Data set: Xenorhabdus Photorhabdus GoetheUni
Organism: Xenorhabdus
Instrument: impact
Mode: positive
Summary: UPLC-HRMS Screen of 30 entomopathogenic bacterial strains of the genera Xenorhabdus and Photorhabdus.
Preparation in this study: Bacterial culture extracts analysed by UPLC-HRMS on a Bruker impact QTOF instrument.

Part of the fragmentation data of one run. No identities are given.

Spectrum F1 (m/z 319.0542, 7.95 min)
(99.0786 49)  (99.9838 31)  (101.0591 24)  (108.0941 23)  (110.0581 35)  (114.0644 24)  (122.9392 23)  (129.0998 23)  (148.9783 25)  (154.9713 25)  (157.0818 35)  (164.0826 25)  (181.0905 23)  (183.0936 28)  (201.9821 43)  (214.1796 30)  (218.9881 29)  (226.1089 40)  (228.9742 24)  (235.0919 49)  (299.0470 24)  (319.0544 100)

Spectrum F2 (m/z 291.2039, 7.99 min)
(95.0830 16)  (96.0640 7)  (105.0687 21)  (107.0480 8)  (111.0789 34)  (114.9701 8)  (121.0632 10)  (125.8660 7)  (130.0614 9)  (141.0630 8)  (144.0790 28)  (163.0872 15)  (168.1014 8)  (185.9909 76)  (196.9855 10)  (202.1647 7)  (204.0343 15)  (212.9759 9)  (222.9998 8)  (236.0092 13)  (279.0638 17)  (291.2051 100)

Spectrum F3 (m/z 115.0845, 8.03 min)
(95.0115 76)  (96.0778 82)  (97.0652 100)  (100.9449 66)  (102.9424 87)

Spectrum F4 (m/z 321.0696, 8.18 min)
(95.0832 5)  (96.0867 3)  (111.0395 2)  (117.0676 3)  (125.0042 2)  (131.9927 4)  (144.0805 4)  (185.9937 2)  (187.0000 3)  (224.9473 2)  (256.0007 2)  (258.9289 3)  (262.9968 3)  (268.9124 5)  (270.0042 2)  (272.9086 2)  (273.0246 3)  (291.0268 3)  (292.1916 3)  (318.0605 4)  (319.0573 3)  (321.0701 100)

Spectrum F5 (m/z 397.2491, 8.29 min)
(144.0794 100)  (145.0827 10)  (161.1075 9)  (237.1485 32)  (238.1510 5)

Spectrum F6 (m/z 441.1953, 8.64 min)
(144.0792 13)  (156.0797 11)  (157.0844 6)  (171.0921 5)  (184.0994 71)  (185.1034 13)  (217.0796 15)  (312.0798 100)  (313.0820 13)  (326.0960 32)  (327.0980 8)  (437.1926 10)  (438.1977 4)

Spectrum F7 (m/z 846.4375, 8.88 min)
(119.0843 36)  (133.0845 7)  (135.0783 10)  (281.1385 8)  (415.2100 33)  (416.2140 8)  (437.1931 100)  (438.1960 8)

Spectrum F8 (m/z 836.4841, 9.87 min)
(203.1384 1)  (227.1753 1)  (273.1231 1)  (298.2113 1)  (316.2221 1)  (340.2577 1)  (386.2066 1)  (404.2188 1)  (499.2897 1)  (635.4089 1)  (652.3673 1)  (702.4261 1)  (719.4457 1)  (721.4282 1)  (765.4503 5)  (766.4561 2)  (792.4608 2)  (793.4661 1)  (814.5083 1)  (815.5082 2)  (816.5117 1)  (836.4874 100)

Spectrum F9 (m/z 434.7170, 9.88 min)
(140.0676 12)  (149.0210 9)  (202.0863 10)  (203.1389 7)  (264.1115 11)  (273.1210 8)  (320.1564 18)  (320.6544 21)  (321.6528 16)  (352.6938 7)  (367.1909 9)  (375.6971 9)  (376.1950 74)  (376.6998 20)  (377.1941 39)  (377.7001 23)  (378.1954 12)  (385.2007 8)  (399.1941 7)  (411.7155 8)  (426.2137 8)  (434.7179 100)

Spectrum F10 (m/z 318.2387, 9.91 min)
(105.0419 4)  (105.0667 4)  (107.9640 5)  (109.0981 4)  (110.0822 4)  (121.0673 5)  (127.9643 4)  (128.0023 4)  (129.0890 4)  (133.0656 4)  (133.0956 4)  (149.0226 4)  (157.0822 8)  (172.0687 6)  (174.9728 5)  (211.1435 5)  (215.0163 4)  (215.0928 4)  (230.9015 6)  (282.2472 5)  (316.3179 8)  (318.2394 100)

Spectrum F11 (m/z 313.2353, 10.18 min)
(102.0881 2)  (103.0723 2)  (107.0840 4)  (122.1021 3)  (127.1097 3)  (133.9721 3)  (134.0770 2)  (140.1000 3)  (140.1137 2)  (157.1589 2)  (169.8695 3)  (183.0923 3)  (185.9677 3)  (186.1584 2)  (192.0235 3)  (202.8853 2)  (209.1280 3)  (212.1481 3)  (258.2500 2)  (268.1225 2)  (285.2783 3)  (313.2341 100)

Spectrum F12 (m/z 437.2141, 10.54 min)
(97.0629 2)  (97.9690 2)  (128.9648 2)  (129.0907 2)  (157.0823 5)  (159.9794 2)  (185.0789 2)  (209.0770 2)  (223.0944 11)  (226.9526 2)  (237.1111 12)  (238.1123 3)  (265.1397 4)  (309.1311 9)  (315.1528 3)  (323.1472 10)  (337.1625 2)  (351.1777 10)  (352.1807 3)  (371.1609 3)  (374.7192 2)  (437.2134 100)
